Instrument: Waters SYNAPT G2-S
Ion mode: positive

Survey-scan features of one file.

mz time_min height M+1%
368.425 13.68 8.9e3 -
336.326 13.68 7.5e3 -
614.407 13.68 6.9e3 59
497.383 13.68 5.6e3 -
596.507 13.68 5.3e3 -
533.385 13.68 4.4e3 -
409.181 13.68 3.7e3 -
411.310 13.73 9.5e3 -
71.086 13.73 8.2e3 -
167.034 13.73 7.5e3 -
640.535 13.73 5.8e3 -
645.399 13.73 4.2e3 -
698.592 13.78 1.6e4 48
312.325 13.78 1.3e4 -
303.305 13.78 8.5e3 -
638.571 13.78 7.6e3 -
687.445 13.78 6.8e3 -
433.330 13.78 6.7e3 -
85.102 13.78 6.4e3 -
268.263 13.78 5.7e3 -
447.345 13.78 5.0e3 -
141.164 13.78 4.9e3 -
721.528 13.78 4.7e3 -
709.536 13.83 1.4e4 46
471.287 13.83 1.2e4 -
653.571 13.83 8.6e3 -
427.304 13.83 8.0e3 -
254.248 13.83 7.2e3 -
769.601 13.83 7.1e3 -
785.574 13.83 6.0e3 -
411.343 13.83 5.1e3 -
327.253 13.83 4.8e3 -
293.174 13.83 4.8e3 -
475.325 13.83 4.4e3 -
604.505 13.88 1.5e4 -
337.274 13.88 1.2e4 -
300.290 13.88 1.1e4 -
589.532 13.88 1.1e4 -
724.607 13.88 6.6e3 -
451.341 13.88 6.1e3 -
730.566 13.88 5.4e3 -
329.323 13.88 4.6e3 -
449.362 13.88 4.5e3 -
477.305 13.88 4.3e3 -
605.512 13.93 1.4e4 41
684.570 13.93 1.4e4 47
494.565 13.93 1.2e4 44
485.302 13.93 8.7e3 -
366.373 13.93 8.5e3 -
745.539 13.93 8.2e3 57
566.522 13.93 7.3e3 -
564.643 13.93 6.9e3 -
784.576 13.93 6.3e3 -
226.216 13.93 4.8e3 -
716.549 13.93 4.7e3 -
352.320 13.93 4.4e3 -
640.586 13.98 1.4e4 45
841.639 13.98 9.1e3 -
943.698 13.98 7.1e3 -
731.525 13.98 6.6e3 -
621.481 13.98 6.2e3 -
621.442 13.98 6.0e3 -
281.248 13.98 4.9e3 -
569.381 13.98 4.3e3 -
717.466 13.98 4.0e3 -
692.616 14.06 1.6e4 48
717.561 14.06 1.6e4 55
633.503 14.06 1.1e4 -
712.606 14.06 1.1e4 47
649.477 14.06 1.0e4 -
811.600 14.06 1.0e4 53
355.284 14.06 1.0e4 -
691.494 14.06 9.7e3 -
631.526 14.06 8.0e3 -
628.550 14.06 8.0e3 -
749.585 14.06 7.9e3 -
765.564 14.06 4.5e3 -
735.518 14.06 4.4e3 -
686.441 14.11 1.5e4 -
631.553 14.11 1.4e4 -
309.326 14.11 1.1e4 -
748.550 14.11 1.0e4 -
561.450 14.11 9.1e3 -
654.571 14.11 7.6e3 -
727.619 14.11 6.3e3 -
759.559 14.11 5.5e3 -
619.468 14.11 5.0e3 -
780.633 14.11 4.9e3 -
677.474 14.11 4.7e3 -
309.279 14.16 1.6e4 -
548.612 14.16 9.3e3 -
560.505 14.16 9.0e3 -
773.569 14.16 7.0e3 -
757.593 14.16 5.8e3 -
549.450 14.16 5.6e3 -
638.608 14.16 5.2e3 -
519.439 14.16 5.1e3 -
563.466 14.21 9.4e3 -
536.612 14.21 8.8e3 -
285.242 14.21 6.6e3 -
